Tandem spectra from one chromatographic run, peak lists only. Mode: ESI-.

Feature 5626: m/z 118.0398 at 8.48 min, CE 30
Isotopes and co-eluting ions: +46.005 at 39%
118.040 100
91.029 40

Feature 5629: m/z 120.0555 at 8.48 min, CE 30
120.055 100
93.842 7
88.799 7
75.688 6

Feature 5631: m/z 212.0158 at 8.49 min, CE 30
156.011 19
148.112 100
146.096 46
141.000 30
136.043 20
134.027 6
92.049 25

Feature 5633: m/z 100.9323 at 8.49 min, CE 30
100.932 100
79.170 1

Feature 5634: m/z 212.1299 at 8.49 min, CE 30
156.011 25
148.112 100
146.097 51
141.000 30
136.043 23
134.027 6
92.049 32

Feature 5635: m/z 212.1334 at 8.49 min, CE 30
156.011 20
148.112 100
146.096 40
141.001 32
136.043 18
92.049 28

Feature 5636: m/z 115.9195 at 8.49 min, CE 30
115.919 100
99.924 20
89.013 72

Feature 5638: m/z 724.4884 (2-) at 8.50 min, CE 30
415.226 13
282.252 7
281.249 39
280.236 17
279.233 100
152.995 14

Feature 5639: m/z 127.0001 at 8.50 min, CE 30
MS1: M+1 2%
117.961 84
109.000 100
100.076 88
89.984 76
89.008 78
88.123 91
88.030 77
84.936 76
82.039 79
75.883 78

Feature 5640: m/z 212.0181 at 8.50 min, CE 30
156.012 21
148.112 100
146.096 47
141.000 30
136.043 21
92.049 29

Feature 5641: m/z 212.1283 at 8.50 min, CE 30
156.011 22
148.112 100
146.096 50
141.001 35
136.043 22
134.027 6
92.049 29

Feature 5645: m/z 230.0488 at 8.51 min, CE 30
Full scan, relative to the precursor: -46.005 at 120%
115.396 96
94.409 82
83.731 100
71.845 90

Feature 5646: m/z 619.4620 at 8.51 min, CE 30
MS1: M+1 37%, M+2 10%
559.440 100
555.934 18
225.575 16
220.714 32
214.588 15
169.421 15
142.805 16
106.540 15
78.810 14

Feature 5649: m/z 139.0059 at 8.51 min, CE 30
139.006 38
100.164 4
96.959 100

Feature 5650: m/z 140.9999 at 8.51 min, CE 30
114.234 96
71.489 100

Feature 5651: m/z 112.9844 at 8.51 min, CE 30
93.407 83
92.020 100

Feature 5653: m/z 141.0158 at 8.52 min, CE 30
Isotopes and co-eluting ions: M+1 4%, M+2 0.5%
141.019 100
137.684 87
112.704 77
92.967 79

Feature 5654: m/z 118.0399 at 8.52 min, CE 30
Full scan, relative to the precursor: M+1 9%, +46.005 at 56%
118.039 100
91.029 46

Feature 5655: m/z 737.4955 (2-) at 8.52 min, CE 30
415.225 13
307.264 37
280.236 7
279.233 100
152.995 14

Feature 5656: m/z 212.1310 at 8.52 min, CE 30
156.011 19
148.112 100
146.097 44
141.000 30
136.043 23
134.026 7
92.049 27

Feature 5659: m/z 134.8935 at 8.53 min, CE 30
134.894 100
108.742 2
104.829 2
96.210 2
85.880 2
85.632 2

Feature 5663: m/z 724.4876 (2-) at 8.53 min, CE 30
415.226 13
281.248 39
280.236 8
279.233 100
152.995 12

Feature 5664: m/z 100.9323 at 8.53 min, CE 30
100.932 100
93.188 1
88.038 1

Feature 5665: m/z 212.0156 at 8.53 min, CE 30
156.011 20
148.112 100
146.097 43
141.000 31
136.043 21
92.049 29

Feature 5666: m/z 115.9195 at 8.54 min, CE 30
115.920 100
89.013 62

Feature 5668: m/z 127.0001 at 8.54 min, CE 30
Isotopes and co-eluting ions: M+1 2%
122.687 100
88.909 100
72.649 87

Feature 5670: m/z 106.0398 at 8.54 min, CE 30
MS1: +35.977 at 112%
106.040 100
90.599 3

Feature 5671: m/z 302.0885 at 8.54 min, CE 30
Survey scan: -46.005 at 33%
220.720 100
184.043 70
99.615 63
87.608 51
76.700 54

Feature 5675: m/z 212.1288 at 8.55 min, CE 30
156.012 20
148.112 100
146.096 40
141.000 28
136.043 24
92.049 28

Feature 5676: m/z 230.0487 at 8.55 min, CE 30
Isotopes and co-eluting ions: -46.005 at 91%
220.719 78
214.474 56
184.042 100

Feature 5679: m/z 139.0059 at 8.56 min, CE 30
139.006 39
134.627 4
96.959 100

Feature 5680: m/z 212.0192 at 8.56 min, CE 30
156.012 20
148.112 100
146.097 44
141.000 27
136.043 23
92.049 31

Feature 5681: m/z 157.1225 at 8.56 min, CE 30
157.122 90
113.925 100
113.059 6
98.938 28

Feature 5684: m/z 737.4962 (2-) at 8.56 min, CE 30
416.229 4
415.226 17
308.268 8
307.264 39
281.249 4
280.237 22
279.233 100
152.995 14

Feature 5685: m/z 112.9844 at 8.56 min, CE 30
106.921 87
103.986 100
97.054 89
88.090 78
75.999 80
74.889 94

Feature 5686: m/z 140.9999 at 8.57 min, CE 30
139.480 100
74.576 90

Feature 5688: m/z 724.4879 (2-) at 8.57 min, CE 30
415.225 12
281.249 38
280.236 7
279.233 100
152.995 11

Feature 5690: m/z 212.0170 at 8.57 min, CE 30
156.012 24
148.112 100
146.096 42
141.000 31
136.043 23
92.049 30

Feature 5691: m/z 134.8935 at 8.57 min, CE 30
134.894 100
134.865 2

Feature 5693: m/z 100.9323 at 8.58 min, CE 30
100.932 100
99.925 74

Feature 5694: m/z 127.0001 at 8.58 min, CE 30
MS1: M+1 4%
113.124 82
108.137 100
93.920 79
85.997 74

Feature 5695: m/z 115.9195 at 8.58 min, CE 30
115.920 100
112.117 10
99.925 14
89.013 37

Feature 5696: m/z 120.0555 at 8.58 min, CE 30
120.055 100
107.135 7
92.919 6
79.029 7

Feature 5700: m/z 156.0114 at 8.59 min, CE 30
156.012 100
129.045 2
92.049 38
79.980 2

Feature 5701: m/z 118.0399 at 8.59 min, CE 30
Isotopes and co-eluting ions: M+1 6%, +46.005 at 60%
118.040 100
100.925 18
91.029 48

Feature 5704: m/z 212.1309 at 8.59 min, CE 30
156.012 22
148.112 100
146.096 46
141.000 28
136.043 21
92.049 28

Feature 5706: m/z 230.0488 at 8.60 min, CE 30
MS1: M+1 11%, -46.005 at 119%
200.001 76
184.043 100
180.013 79
170.049 77
120.114 70

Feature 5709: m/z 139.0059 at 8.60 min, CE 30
139.006 32
96.959 100

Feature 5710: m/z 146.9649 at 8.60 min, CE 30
134.092 97
90.168 100
74.040 82
71.724 94

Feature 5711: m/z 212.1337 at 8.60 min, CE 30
156.012 24
148.112 100
146.096 48
141.000 32
136.043 21
92.049 33

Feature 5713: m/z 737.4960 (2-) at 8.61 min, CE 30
415.226 14
307.264 24
305.249 14
281.249 19
280.237 7
279.233 100
152.995 14

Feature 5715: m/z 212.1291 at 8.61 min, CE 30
156.012 19
148.112 100
146.096 42
141.000 30
136.043 17
134.027 5
92.049 28

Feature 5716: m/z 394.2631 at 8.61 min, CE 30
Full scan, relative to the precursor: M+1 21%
358.139 85
231.088 100
162.190 93
96.981 95
92.093 77

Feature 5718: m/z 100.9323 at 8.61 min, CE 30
100.932 100
99.925 70

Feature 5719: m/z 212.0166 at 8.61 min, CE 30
212.014 7
156.011 22
148.112 100
146.097 43
141.001 32
136.043 23
92.049 29

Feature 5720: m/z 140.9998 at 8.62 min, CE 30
98.056 100

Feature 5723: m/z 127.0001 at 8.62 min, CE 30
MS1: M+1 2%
117.830 100
80.516 95
74.242 96

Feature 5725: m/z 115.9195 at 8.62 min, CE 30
115.919 100
99.924 28
89.013 35

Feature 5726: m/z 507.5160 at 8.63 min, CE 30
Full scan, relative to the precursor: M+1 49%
507.515 100
475.156 2
447.355 1
126.876 1

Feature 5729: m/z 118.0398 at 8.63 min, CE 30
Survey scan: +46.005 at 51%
118.040 100
100.925 17
93.111 9
91.029 48

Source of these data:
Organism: Homo sapiens
Mass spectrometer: Thermo Q Exactive HF hybrid Orbitrap
Genotype: wild type
Treatment: fatty acid supplementation
Material: iPSC-derived cardiomyocytes
Mass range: lowmz
Time: 12 days
Method: reversed phase C18, negative mode
Data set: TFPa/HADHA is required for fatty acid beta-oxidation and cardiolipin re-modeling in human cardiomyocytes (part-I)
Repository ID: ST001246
